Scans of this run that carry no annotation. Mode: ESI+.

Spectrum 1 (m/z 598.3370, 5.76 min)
m/z 146.057 / 4, 162.051 / 64, 163.058 / 7, 180.098 / 100, 181.101 / 17, 190.047 / 29, 208.058 / 62, 209.063 / 4, 303.166 / 3, 305.182 / 4, 310.268 / 4, 337.098 / 3, 355.259 / 5, 357.275 / 5

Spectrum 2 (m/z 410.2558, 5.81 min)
m/z 107.079 / 16, 135.119 / 11, 147.115 / 17, 159.113 / 20, 161.130 / 10, 213.160 / 12, 215.179 / 9, 309.252 / 10, 337.248 / 21, 355.261 / 100, 356.264 / 31, 357.277 / 48, 358.283 / 11, 373.272 / 65

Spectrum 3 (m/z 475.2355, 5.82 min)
m/z 239.179 / 4, 263.162 / 6, 411.221 / 8, 413.261 / 7, 429.228 / 26, 430.245 / 5, 431.262 / 25, 432.263 / 4, 447.240 / 100, 448.242 / 20, 449.242 / 6, 449.270 / 12, 450.279 / 6, 465.249 / 7

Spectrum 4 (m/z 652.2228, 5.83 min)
m/z 337.102 / 100, 337.232 / 64, 338.105 / 22, 338.236 / 15, 339.104 / 4, 355.228 / 4

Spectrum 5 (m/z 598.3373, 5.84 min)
m/z 162.052 / 100, 173.096 / 6, 180.107 / 6, 190.046 / 64, 205.098 / 7, 208.057 / 54, 209.058 / 8, 213.164 / 6, 337.248 / 14, 355.226 / 9, 355.259 / 19, 356.269 / 8, 357.275 / 8, 431.265 / 13

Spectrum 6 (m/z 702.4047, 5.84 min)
m/z 279.227 / 15, 287.175 / 9, 297.239 / 8, 333.179 / 100, 334.182 / 19, 357.277 / 7, 365.140 / 10, 371.206 / 4, 402.237 / 5, 428.250 / 4, 446.261 / 7, 474.256 / 18, 475.262 / 6, 587.340 / 4

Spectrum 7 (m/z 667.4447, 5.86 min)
m/z 335.186 / 5, 337.229 / 7, 353.198 / 92, 354.203 / 13, 355.229 / 4, 371.209 / 100, 372.212 / 19

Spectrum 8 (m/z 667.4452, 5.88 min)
m/z 121.098 / 7, 131.072 / 7, 175.143 / 10, 259.170 / 7, 337.103 / 34, 337.232 / 24, 351.245 / 8, 352.183 / 7, 353.073 / 7, 353.200 / 99, 354.210 / 11, 357.274 / 8, 371.207 / 100, 372.213 / 19

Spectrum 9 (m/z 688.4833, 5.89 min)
m/z 103.071 / 7, 131.066 / 100, 140.119 / 7, 149.056 / 8, 234.239 / 7, 247.154 / 12, 293.248 / 7, 329.176 / 7, 357.271 / 12, 365.130 / 14, 371.214 / 10, 375.183 / 8, 432.254 / 7, 465.247 / 8

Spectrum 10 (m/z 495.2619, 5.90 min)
m/z 123.041 / 17, 199.146 / 11, 333.180 / 27, 333.236 / 14, 395.225 / 17, 396.230 / 14, 413.238 / 42, 414.235 / 14, 431.246 / 100, 432.250 / 19, 433.280 / 15, 449.257 / 60, 450.258 / 27, 467.266 / 47

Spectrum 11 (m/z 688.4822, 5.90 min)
m/z 117.090 / 11, 131.066 / 100, 132.065 / 15, 149.058 / 9, 149.079 / 10, 241.164 / 9, 247.150 / 13, 295.130 / 9, 305.193 / 13, 337.220 / 9, 353.207 / 10, 446.148 / 9, 514.354 / 9, 688.486 / 12

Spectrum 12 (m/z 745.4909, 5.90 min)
m/z 309.257 / 5, 353.197 / 100, 354.201 / 15, 355.198 / 6, 357.179 / 5, 357.273 / 7, 371.081 / 5, 371.209 / 59, 372.210 / 15, 373.217 / 8, 384.764 / 5, 402.193 / 5, 414.268 / 6, 416.285 / 6

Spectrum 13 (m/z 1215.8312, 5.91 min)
m/z 819.506 / 22, 820.506 / 41, 821.521 / 100, 822.531 / 62, 823.428 / 7, 823.534 / 68, 824.539 / 45, 825.529 / 22, 826.536 / 16, 827.509 / 6, 839.519 / 6, 980.431 / 7, 1213.821 / 16, 1215.816 / 12

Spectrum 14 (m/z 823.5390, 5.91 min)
m/z 355.267 / 10, 357.295 / 20, 429.239 / 56, 430.236 / 20, 431.255 / 11, 431.287 / 15, 435.257 / 25, 443.286 / 10, 465.243 / 23, 508.310 / 10, 511.311 / 21, 805.521 / 18, 821.525 / 100, 823.547 / 79

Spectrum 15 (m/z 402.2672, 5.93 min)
m/z 109.096 / 5, 147.113 / 5, 215.176 / 9, 355.261 / 28, 356.262 / 5, 375.252 / 5, 384.255 / 100, 384.756 / 57, 385.261 / 26, 385.762 / 10, 393.263 / 21, 393.763 / 9, 394.256 / 5, 395.244 / 10

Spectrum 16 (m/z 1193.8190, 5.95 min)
m/z 413.264 / 100, 414.268 / 22, 415.271 / 4, 431.274 / 5, 803.541 / 80, 804.545 / 38, 805.544 / 11

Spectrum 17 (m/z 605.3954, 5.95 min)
m/z 309.254 / 10, 355.261 / 24, 356.265 / 7, 373.271 / 27, 374.276 / 8, 391.282 / 12, 392.247 / 12, 401.251 / 34, 401.750 / 19, 402.254 / 11, 410.258 / 96, 410.758 / 37, 411.260 / 14, 605.396 / 100

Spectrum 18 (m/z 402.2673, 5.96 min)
m/z 149.093 / 6, 199.144 / 7, 215.176 / 7, 231.074 / 5, 303.190 / 6, 309.260 / 7, 313.219 / 5, 331.131 / 12, 355.260 / 35, 384.257 / 100, 384.758 / 48, 385.257 / 24, 385.754 / 8, 394.251 / 6

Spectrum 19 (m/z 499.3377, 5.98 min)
m/z 130.059 / 10, 191.064 / 13, 209.114 / 11, 349.217 / 9, 365.208 / 10, 371.680 / 8, 392.114 / 8, 411.229 / 11, 413.275 / 12, 431.266 / 10, 463.164 / 8, 465.260 / 8, 497.324 / 16, 499.336 / 100

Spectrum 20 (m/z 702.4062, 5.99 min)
m/z 163.070 / 4, 229.155 / 3, 287.172 / 9, 333.179 / 100, 334.181 / 20, 335.185 / 4, 361.174 / 4, 474.258 / 12, 475.258 / 3, 587.341 / 5

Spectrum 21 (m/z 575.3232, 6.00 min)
m/z 124.106 / 5, 158.093 / 10, 172.111 / 7, 206.099 / 7, 271.178 / 100, 272.178 / 7, 299.174 / 32, 300.174 / 4, 319.178 / 16, 320.183 / 5, 347.174 / 3, 365.130 / 4, 412.258 / 8, 575.317 / 3

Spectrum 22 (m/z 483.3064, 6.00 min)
m/z 109.098 / 11, 189.123 / 10, 228.041 / 34, 229.052 / 12, 256.041 / 9, 309.277 / 9, 334.692 / 8, 337.102 / 16, 363.109 / 9, 431.258 / 11, 435.258 / 20, 447.238 / 9, 465.259 / 11, 483.306 / 100

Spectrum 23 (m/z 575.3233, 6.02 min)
m/z 116.063 / 5, 124.109 / 6, 158.092 / 11, 172.111 / 14, 271.178 / 100, 272.181 / 13, 273.181 / 4, 299.174 / 40, 300.172 / 7, 319.182 / 24, 320.184 / 6, 337.103 / 8, 347.177 / 9, 412.255 / 18

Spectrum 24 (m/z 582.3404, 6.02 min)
m/z 146.057 / 100, 147.056 / 13, 162.051 / 27, 163.115 / 9, 174.052 / 65, 175.147 / 13, 181.118 / 11, 192.063 / 61, 208.055 / 22, 337.098 / 18, 338.108 / 18, 366.137 / 10, 421.286 / 9, 483.342 / 11

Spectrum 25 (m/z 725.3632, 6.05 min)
m/z 335.218 / 14, 337.101 / 100, 337.231 / 10, 338.107 / 17, 339.109 / 3, 411.249 / 9

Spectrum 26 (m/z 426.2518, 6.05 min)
m/z 147.112 / 16, 254.243 / 14, 285.240 / 87, 286.241 / 26, 325.255 / 23, 355.265 / 12, 371.255 / 18, 389.264 / 13, 408.235 / 70, 408.739 / 34, 411.244 / 65, 417.241 / 59, 417.751 / 26, 426.253 / 100

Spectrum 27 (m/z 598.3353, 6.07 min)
m/z 162.051 / 95, 163.054 / 10, 190.046 / 57, 191.050 / 6, 208.057 / 100, 209.060 / 11, 227.176 / 4, 245.153 / 6, 337.251 / 3, 355.260 / 67, 356.264 / 15

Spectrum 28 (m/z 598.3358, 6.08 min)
m/z 146.056 / 14, 162.051 / 100, 163.055 / 11, 190.047 / 60, 191.048 / 5, 208.057 / 71, 209.059 / 7, 213.160 / 4, 245.150 / 3, 355.261 / 55, 356.265 / 16

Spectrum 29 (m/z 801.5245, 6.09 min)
m/z 337.098 / 7, 355.258 / 8, 373.273 / 8, 374.278 / 5, 391.278 / 5, 411.248 / 100, 412.252 / 21, 413.267 / 59, 414.268 / 17

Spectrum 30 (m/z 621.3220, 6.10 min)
m/z 230.039 / 100, 231.045 / 11, 305.209 / 6, 309.254 / 3, 337.108 / 7, 355.260 / 4, 356.261 / 4, 365.126 / 5, 413.265 / 29, 414.266 / 9, 431.272 / 8, 621.319 / 36

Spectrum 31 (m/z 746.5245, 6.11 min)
m/z 103.070 / 14, 117.087 / 15, 131.066 / 100, 171.098 / 9, 175.127 / 9, 189.112 / 16, 233.175 / 10, 247.150 / 8, 365.133 / 7, 411.255 / 9, 429.269 / 11, 434.185 / 7, 437.190 / 19, 746.516 / 16

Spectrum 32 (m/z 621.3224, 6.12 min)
m/z 230.040 / 100, 231.043 / 8, 337.100 / 4, 413.264 / 30, 414.264 / 7, 431.271 / 6, 621.321 / 27

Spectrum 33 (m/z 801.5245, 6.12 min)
m/z 215.129 / 4, 295.224 / 3, 297.237 / 3, 365.141 / 3, 372.260 / 3, 373.275 / 4, 389.281 / 3, 391.281 / 6, 411.252 / 100, 412.259 / 20, 413.261 / 23, 414.266 / 7, 499.226 / 3, 726.359 / 3

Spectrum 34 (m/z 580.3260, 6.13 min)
m/z 128.053 / 6, 146.056 / 100, 147.058 / 11, 162.054 / 12, 174.051 / 39, 186.135 / 6, 190.046 / 9, 192.062 / 48, 193.064 / 6, 208.055 / 12, 337.110 / 12, 337.246 / 8, 355.261 / 24, 373.284 / 7

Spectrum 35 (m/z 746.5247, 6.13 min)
m/z 103.071 / 16, 115.074 / 8, 117.089 / 13, 131.066 / 100, 132.072 / 6, 162.048 / 6, 247.153 / 10, 305.190 / 9, 388.123 / 6, 429.252 / 7, 430.271 / 13, 437.195 / 8, 447.253 / 7, 746.523 / 12

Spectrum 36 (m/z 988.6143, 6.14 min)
m/z 162.050 / 10, 190.045 / 11, 208.058 / 100, 209.062 / 14, 210.067 / 4, 337.121 / 4, 355.260 / 33, 563.314 / 5, 564.280 / 5, 580.329 / 9, 581.340 / 6, 598.334 / 5, 621.326 / 6, 739.243 / 4

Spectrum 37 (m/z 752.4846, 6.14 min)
m/z 135.113 / 10, 215.133 / 11, 299.252 / 12, 365.133 / 79, 366.139 / 13, 437.192 / 80, 437.245 / 9, 438.194 / 11, 443.275 / 12, 583.348 / 8, 604.316 / 10, 679.452 / 13, 680.453 / 11, 752.490 / 100

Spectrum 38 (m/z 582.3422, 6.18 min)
m/z 91.049 / 10, 146.058 / 100, 162.052 / 52, 163.053 / 11, 174.052 / 28, 175.149 / 9, 192.062 / 33, 208.057 / 13, 217.193 / 9, 277.219 / 9, 307.089 / 9, 337.102 / 37, 338.104 / 10, 521.335 / 11

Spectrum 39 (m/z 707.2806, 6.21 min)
m/z 149.055 / 24, 357.276 / 4, 358.280 / 7, 365.134 / 100, 366.139 / 19, 450.250 / 4

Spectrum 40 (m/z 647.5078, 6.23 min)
m/z 109.097 / 6, 149.056 / 14, 243.205 / 4, 261.218 / 8, 279.230 / 40, 280.233 / 11, 297.240 / 14, 315.245 / 3, 335.217 / 9, 337.102 / 100, 338.102 / 4, 357.274 / 5

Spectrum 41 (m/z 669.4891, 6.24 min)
m/z 133.100 / 2, 150.099 / 3, 275.294 / 2, 279.116 / 3, 290.112 / 3, 292.224 / 2, 337.103 / 11, 355.268 / 2, 357.277 / 5, 358.282 / 4, 381.651 / 2, 415.282 / 3, 667.469 / 5, 669.488 / 100

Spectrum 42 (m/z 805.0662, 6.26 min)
m/z 357.276 / 29, 358.280 / 8, 375.286 / 9, 410.324 / 18, 411.327 / 4, 415.279 / 100, 416.283 / 17, 433.290 / 28, 434.293 / 5, 608.418 / 38, 608.919 / 31, 609.420 / 14, 609.922 / 5, 785.589 / 4

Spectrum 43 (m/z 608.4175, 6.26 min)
m/z 357.276 / 100, 358.279 / 21, 359.287 / 4, 403.267 / 5, 412.273 / 7, 412.771 / 4, 421.278 / 8, 421.778 / 4, 431.247 / 6, 449.256 / 8, 467.267 / 6, 599.409 / 7, 599.917 / 5, 608.417 / 22

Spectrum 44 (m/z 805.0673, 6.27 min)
m/z 357.276 / 26, 358.279 / 8, 375.289 / 8, 410.324 / 14, 411.326 / 4, 415.280 / 100, 416.283 / 19, 433.291 / 29, 434.293 / 4, 608.419 / 31, 608.920 / 30, 609.422 / 12, 609.922 / 3, 785.595 / 4

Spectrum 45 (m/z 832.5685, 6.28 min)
m/z 216.059 / 4, 299.255 / 71, 300.258 / 13, 379.220 / 6, 422.265 / 24, 423.265 / 5, 440.275 / 100, 441.278 / 21, 442.277 / 3

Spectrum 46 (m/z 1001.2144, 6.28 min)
m/z 357.275 / 4, 607.409 / 12, 607.913 / 9, 608.419 / 100, 608.921 / 85, 609.421 / 38, 609.926 / 12, 610.422 / 8, 804.561 / 24, 805.064 / 22, 805.575 / 10, 806.073 / 4

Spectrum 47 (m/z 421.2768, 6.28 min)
m/z 107.082 / 8, 152.994 / 7, 161.127 / 7, 163.148 / 6, 175.145 / 8, 180.989 / 18, 195.133 / 8, 198.996 / 6, 229.192 / 6, 357.278 / 100, 358.281 / 27, 403.260 / 8, 413.235 / 9, 414.244 / 12

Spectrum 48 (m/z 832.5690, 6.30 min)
m/z 155.006 / 4, 299.256 / 70, 300.258 / 13, 379.225 / 5, 422.264 / 26, 423.263 / 6, 440.276 / 100, 441.275 / 21, 442.269 / 4, 445.204 / 7, 446.206 / 4

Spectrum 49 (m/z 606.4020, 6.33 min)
m/z 355.263 / 9, 356.263 / 5, 357.274 / 22, 358.282 / 5, 373.269 / 4, 401.251 / 8, 402.250 / 4, 410.257 / 100, 410.757 / 54, 411.260 / 23, 411.762 / 9, 429.234 / 3, 447.239 / 11, 465.247 / 4

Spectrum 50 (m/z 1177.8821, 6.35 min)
m/z 357.277 / 100, 358.282 / 22, 373.266 / 4, 375.288 / 64, 376.292 / 13, 393.304 / 6, 765.558 / 4, 767.583 / 11, 783.576 / 21, 784.578 / 11, 785.590 / 96, 786.594 / 45, 787.600 / 14, 788.596 / 4

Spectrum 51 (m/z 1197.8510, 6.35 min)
m/z 413.266 / 100, 414.266 / 31, 415.281 / 92, 416.286 / 19, 433.293 / 22, 804.542 / 5, 805.553 / 25, 806.555 / 9, 807.571 / 88, 808.574 / 41, 809.581 / 13

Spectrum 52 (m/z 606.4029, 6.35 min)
m/z 291.193 / 12, 337.102 / 41, 356.264 / 10, 357.279 / 100, 358.277 / 18, 373.266 / 11, 402.254 / 12, 410.256 / 54, 410.312 / 8, 410.755 / 19, 411.263 / 67, 412.267 / 9, 466.249 / 13, 604.339 / 12

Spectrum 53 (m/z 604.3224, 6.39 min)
m/z 147.057 / 4, 192.063 / 7, 193.068 / 3, 214.044 / 100, 215.050 / 6, 291.183 / 4, 337.104 / 13, 413.265 / 29, 414.268 / 9, 431.244 / 4, 431.279 / 6, 602.311 / 3, 604.323 / 61

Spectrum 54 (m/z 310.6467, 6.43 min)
m/z 91.049 / 17, 95.079 / 13, 119.082 / 17, 145.096 / 13, 184.003 / 14, 186.019 / 22, 224.073 / 17, 225.072 / 14, 230.008 / 25, 238.037 / 22, 248.026 / 38, 254.199 / 18, 266.032 / 100, 284.044 / 25

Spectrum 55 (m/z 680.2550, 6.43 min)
m/z 337.102 / 45, 338.106 / 12, 365.134 / 100, 366.137 / 24, 367.140 / 5

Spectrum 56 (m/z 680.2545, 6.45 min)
m/z 337.103 / 47, 338.106 / 12, 365.134 / 100, 366.138 / 24, 367.140 / 5

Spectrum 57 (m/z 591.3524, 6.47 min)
m/z 145.066 / 6, 164.896 / 5, 175.148 / 6, 188.139 / 31, 189.146 / 7, 222.126 / 80, 223.125 / 8, 335.209 / 100, 336.206 / 27, 337.104 / 35, 338.102 / 5, 355.265 / 7, 363.204 / 31, 364.216 / 5

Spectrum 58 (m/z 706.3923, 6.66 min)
m/z 163.072 / 6, 249.223 / 4, 337.125 / 3, 338.111 / 7, 346.236 / 3, 363.255 / 4, 365.135 / 100, 366.132 / 14, 389.219 / 4, 391.250 / 4, 423.212 / 4, 595.833 / 3, 703.374 / 3, 706.384 / 19

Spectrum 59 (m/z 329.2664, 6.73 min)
m/z 93.066 / 7, 95.080 / 21, 105.030 / 74, 105.065 / 12, 106.067 / 7, 107.080 / 16, 109.097 / 23, 117.068 / 5, 119.079 / 8, 145.096 / 8, 149.055 / 100, 149.093 / 12, 167.140 / 6, 261.217 / 6

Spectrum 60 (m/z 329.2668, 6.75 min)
m/z 77.035 / 5, 91.050 / 7, 95.082 / 23, 105.029 / 61, 105.064 / 9, 107.082 / 8, 109.098 / 8, 119.081 / 7, 121.097 / 16, 131.083 / 11, 135.114 / 5, 149.055 / 100, 173.116 / 6, 311.186 / 6

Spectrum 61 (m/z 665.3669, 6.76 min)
m/z 337.102 / 27, 338.108 / 6, 351.247 / 100, 352.252 / 18

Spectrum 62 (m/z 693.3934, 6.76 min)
m/z 215.080 / 6, 301.227 / 5, 311.210 / 5, 327.190 / 5, 337.105 / 10, 351.249 / 100, 352.246 / 21, 365.136 / 67, 366.135 / 11, 369.184 / 6, 381.133 / 6, 382.234 / 5, 433.238 / 5, 614.454 / 5

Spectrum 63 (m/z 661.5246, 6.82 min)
m/z 125.095 / 9, 177.150 / 10, 187.148 / 13, 189.106 / 8, 261.217 / 34, 279.229 / 100, 280.233 / 30, 297.241 / 39, 319.224 / 14, 337.107 / 46, 347.256 / 11, 351.248 / 27, 365.126 / 9, 575.083 / 8

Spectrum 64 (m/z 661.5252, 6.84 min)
m/z 123.112 / 13, 223.163 / 11, 261.213 / 20, 262.269 / 10, 279.229 / 100, 280.231 / 17, 297.240 / 28, 319.223 / 16, 337.103 / 58, 338.104 / 11, 347.249 / 23, 351.248 / 48, 365.134 / 33, 367.141 / 14

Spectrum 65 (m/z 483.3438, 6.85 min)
m/z 86.090 / 11, 123.075 / 9, 159.145 / 8, 178.163 / 8, 184.064 / 10, 216.018 / 9, 231.135 / 9, 241.201 / 8, 269.181 / 9, 337.102 / 19, 338.103 / 8, 339.302 / 10, 481.328 / 27, 483.345 / 100

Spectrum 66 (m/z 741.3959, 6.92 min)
m/z 123.116 / 5, 133.095 / 4, 149.051 / 5, 154.096 / 3, 253.203 / 4, 337.101 / 100, 338.107 / 22, 339.062 / 3, 350.231 / 4, 365.136 / 11, 366.133 / 8, 366.180 / 3, 427.285 / 7, 428.283 / 7

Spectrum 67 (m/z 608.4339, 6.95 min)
m/z 131.070 / 9, 164.919 / 6, 182.122 / 9, 253.198 / 9, 295.153 / 6, 337.104 / 100, 338.108 / 30, 339.117 / 10, 365.135 / 14, 415.272 / 7, 468.248 / 7, 479.338 / 6, 605.380 / 6, 606.471 / 6

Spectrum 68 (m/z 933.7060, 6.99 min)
m/z 337.203 / 23, 338.207 / 5, 355.214 / 46, 356.219 / 9, 635.454 / 100, 636.458 / 39, 637.460 / 8

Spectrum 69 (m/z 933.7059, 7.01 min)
m/z 337.202 / 27, 338.208 / 4, 355.214 / 50, 356.216 / 6, 635.455 / 100, 636.457 / 35, 637.462 / 11

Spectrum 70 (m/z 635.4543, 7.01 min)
m/z 321.241 / 3, 337.102 / 69, 337.203 / 61, 338.107 / 14, 338.206 / 17, 339.106 / 3, 339.198 / 3, 355.214 / 100, 356.216 / 19, 357.216 / 6, 365.131 / 4, 635.453 / 4

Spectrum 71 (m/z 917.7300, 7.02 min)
m/z 193.118 / 3, 357.243 / 4, 368.220 / 3, 491.272 / 3, 520.216 / 3, 619.475 / 100, 620.482 / 44, 621.479 / 25, 622.485 / 7, 636.862 / 4, 639.457 / 3

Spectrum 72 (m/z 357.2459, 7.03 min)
m/z 105.029 / 100, 163.071 / 29, 303.214 / 48, 304.217 / 35, 319.199 / 26, 321.225 / 69, 322.231 / 36, 324.226 / 12, 337.204 / 98, 338.198 / 17, 339.237 / 60, 340.241 / 18, 355.213 / 38, 357.246 / 61

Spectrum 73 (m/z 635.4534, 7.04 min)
m/z 337.103 / 100, 337.202 / 18, 338.106 / 27, 338.205 / 6, 339.115 / 3, 339.204 / 4, 355.213 / 46, 356.221 / 6, 365.138 / 4, 373.220 / 5

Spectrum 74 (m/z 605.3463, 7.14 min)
m/z 291.227 / 25, 292.235 / 9, 293.172 / 5, 337.103 / 100, 338.109 / 19, 365.133 / 9

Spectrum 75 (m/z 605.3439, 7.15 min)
m/z 291.227 / 20, 337.102 / 100, 338.106 / 18, 365.139 / 11

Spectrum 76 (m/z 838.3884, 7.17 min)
m/z 79.050 / 3, 191.128 / 3, 194.082 / 3, 234.148 / 3, 244.129 / 4, 249.105 / 3, 276.122 / 5, 295.131 / 3, 348.984 / 2, 365.134 / 5, 380.232 / 2, 541.391 / 2, 817.414 / 3, 838.391 / 100

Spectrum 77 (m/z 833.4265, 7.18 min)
m/z 134.088 / 15, 234.149 / 10, 244.132 / 55, 245.136 / 18, 262.142 / 100, 266.134 / 14, 276.119 / 45, 277.124 / 10, 294.131 / 25, 296.132 / 11, 362.200 / 17, 523.274 / 11, 816.406 / 39, 817.415 / 30

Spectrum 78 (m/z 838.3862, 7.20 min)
m/z 166.914 / 7, 244.132 / 9, 260.110 / 6, 277.123 / 10, 279.234 / 7, 309.097 / 6, 401.282 / 6, 463.059 / 6, 525.277 / 6, 525.325 / 6, 602.992 / 6, 762.453 / 6, 805.071 / 7, 838.385 / 100

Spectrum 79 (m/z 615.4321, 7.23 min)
m/z 117.083 / 11, 131.065 / 13, 192.056 / 9, 199.016 / 12, 233.169 / 8, 313.140 / 8, 337.103 / 100, 338.103 / 11, 365.136 / 11, 401.337 / 14, 402.338 / 9, 429.296 / 10, 441.333 / 47, 442.333 / 9

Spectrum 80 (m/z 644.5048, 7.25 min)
m/z 149.057 / 55, 149.138 / 6, 184.072 / 9, 277.219 / 19, 279.228 / 7, 295.228 / 7, 296.222 / 6, 313.233 / 7, 337.100 / 7, 365.133 / 100, 366.142 / 16, 367.144 / 8, 642.406 / 8, 642.919 / 8

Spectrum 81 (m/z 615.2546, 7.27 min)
m/z 319.223 / 13, 337.103 / 100, 338.106 / 19

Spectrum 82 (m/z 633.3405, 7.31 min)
m/z 131.066 / 4, 228.135 / 3, 233.075 / 4, 319.179 / 4, 319.221 / 28, 320.220 / 7, 337.101 / 100, 338.110 / 25, 365.128 / 10, 453.287 / 3, 631.426 / 3

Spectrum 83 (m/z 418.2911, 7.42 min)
m/z 95.089 / 7, 123.075 / 8, 135.114 / 9, 143.996 / 7, 148.047 / 6, 149.094 / 18, 151.072 / 100, 161.126 / 6, 177.089 / 8, 191.105 / 38, 191.145 / 6, 192.106 / 9, 201.163 / 7, 231.132 / 7

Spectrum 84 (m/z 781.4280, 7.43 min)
m/z 337.102 / 45, 338.105 / 11, 467.311 / 100, 468.316 / 33, 469.316 / 4

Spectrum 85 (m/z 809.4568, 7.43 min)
m/z 170.110 / 4, 283.013 / 4, 337.101 / 13, 365.134 / 100, 366.137 / 14, 380.287 / 4, 401.253 / 4, 467.238 / 5, 467.313 / 87, 468.313 / 22, 469.309 / 10, 579.305 / 5, 633.421 / 4, 807.512 / 4

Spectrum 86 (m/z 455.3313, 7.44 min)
m/z 115.028 / 12, 149.131 / 11, 191.094 / 9, 199.148 / 9, 235.753 / 9, 305.111 / 11, 325.169 / 10, 349.160 / 9, 360.234 / 10, 399.197 / 9, 415.247 / 9, 434.271 / 12, 453.304 / 14, 455.331 / 100

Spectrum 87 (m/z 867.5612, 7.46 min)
m/z 86.091 / 5, 120.084 / 6, 149.059 / 6, 230.147 / 5, 233.167 / 7, 244.126 / 100, 245.118 / 7, 337.098 / 7, 381.240 / 6, 391.193 / 30, 459.352 / 16, 468.276 / 5, 625.443 / 6, 651.362 / 5

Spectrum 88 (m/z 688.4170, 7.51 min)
m/z 93.065 / 5, 123.041 / 6, 276.275 / 5, 327.195 / 6, 337.104 / 14, 345.241 / 7, 349.229 / 7, 365.135 / 100, 366.140 / 18, 367.172 / 6, 377.229 / 6, 433.227 / 5, 455.350 / 6, 686.490 / 5

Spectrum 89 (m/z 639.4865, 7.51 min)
m/z 321.214 / 9, 337.103 / 100, 338.104 / 16, 339.219 / 33, 340.220 / 4, 341.213 / 3, 357.229 / 63, 358.235 / 8, 359.266 / 4, 360.262 / 4, 375.241 / 35, 376.237 / 9, 639.489 / 15

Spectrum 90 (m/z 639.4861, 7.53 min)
m/z 337.104 / 100, 338.107 / 12, 339.217 / 21, 340.174 / 3, 340.218 / 6, 341.208 / 3, 357.227 / 29, 358.234 / 8, 359.259 / 6, 360.268 / 5, 375.242 / 28, 376.237 / 4, 637.355 / 6, 639.477 / 11

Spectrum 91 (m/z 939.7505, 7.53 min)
m/z 337.108 / 7, 339.210 / 6, 375.237 / 14, 426.284 / 7, 465.289 / 6, 469.169 / 7, 491.339 / 6, 624.713 / 6, 639.491 / 100, 640.494 / 48, 641.505 / 7, 687.466 / 6, 755.477 / 5, 857.500 / 6

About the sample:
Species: Mus musculus
Acquired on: maXis
Run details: material: feces; strain: C57BL/6NHsd
Data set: Letrozole Treated Mice Fecal Metabolome
